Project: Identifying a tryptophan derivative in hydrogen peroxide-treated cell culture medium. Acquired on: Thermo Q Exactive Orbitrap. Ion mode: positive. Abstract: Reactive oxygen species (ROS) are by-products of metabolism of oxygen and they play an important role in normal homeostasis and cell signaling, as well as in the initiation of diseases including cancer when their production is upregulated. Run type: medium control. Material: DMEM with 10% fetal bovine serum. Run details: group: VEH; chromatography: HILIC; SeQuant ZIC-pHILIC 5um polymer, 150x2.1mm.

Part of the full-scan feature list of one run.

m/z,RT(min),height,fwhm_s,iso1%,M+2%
219.1081,20.09,9.6e4,27,-,-
158.0921,20.09,8.4e4,32,-,-
167.1033,20.09,8.0e4,35,-,-
419.3145,20.09,6.0e4,680,-,-
229.0902,20.09,4.7e4,23,-,-
386.2054,20.09,4.5e4,28,-,-
236.1485,20.09,3.0e4,76,-,-
264.0996,20.09,2.7e4,28,-,-
98.0604,20.09,2.6e4,23,-,-
238.1139,20.09,2.6e4,24,-,-
175.1611,20.11,2.4e5,16,6,-
122.0845,20.11,1.0e5,36,-,-
212.1496,20.11,6.2e4,27,-,-
121.9580,20.11,4.8e4,318,-,-
167.1064,20.11,2.6e4,118,-,-
138.1052,20.13,1.1e5,12,-,-
175.1599,20.15,2.3e5,23,-,-
185.1721,20.17,2.7e5,15,-,-
197.0079,20.17,4.2e4,223,-,-
185.0823,20.22,1.6e5,12,-,-
175.0778,20.22,1.2e5,16,9,-
136.1026,20.22,3.8e4,23,-,-
127.0978,20.22,3.1e4,28,-,-
185.1737,20.26,1.3e5,16,-,-
186.9435,20.33,6.4e4,90,18,-
74.0853,20.37,2.6e4,60,-,-
185.1715,20.40,1.5e5,16,-,-
138.1052,20.40,8.2e4,9,-,-
124.0413,20.44,1.1e5,20,-,-
175.0775,20.44,8.1e4,7,-,-
212.0397,20.44,4.3e4,4,-,-
212.0399,20.60,3.7e4,15,-,-
185.1727,20.63,8.5e4,15,-,-
137.9837,20.86,1.2e5,323,10,-
140.0211,20.86,3.2e4,460,-,-
212.0376,21.29,4.8e4,22,-,-
145.1082,21.39,2.9e4,29,-,-
212.1512,21.64,5.4e4,50,-,-
138.1053,21.64,3.0e4,51,-,-
142.0516,21.71,3.6e4,256,-,-
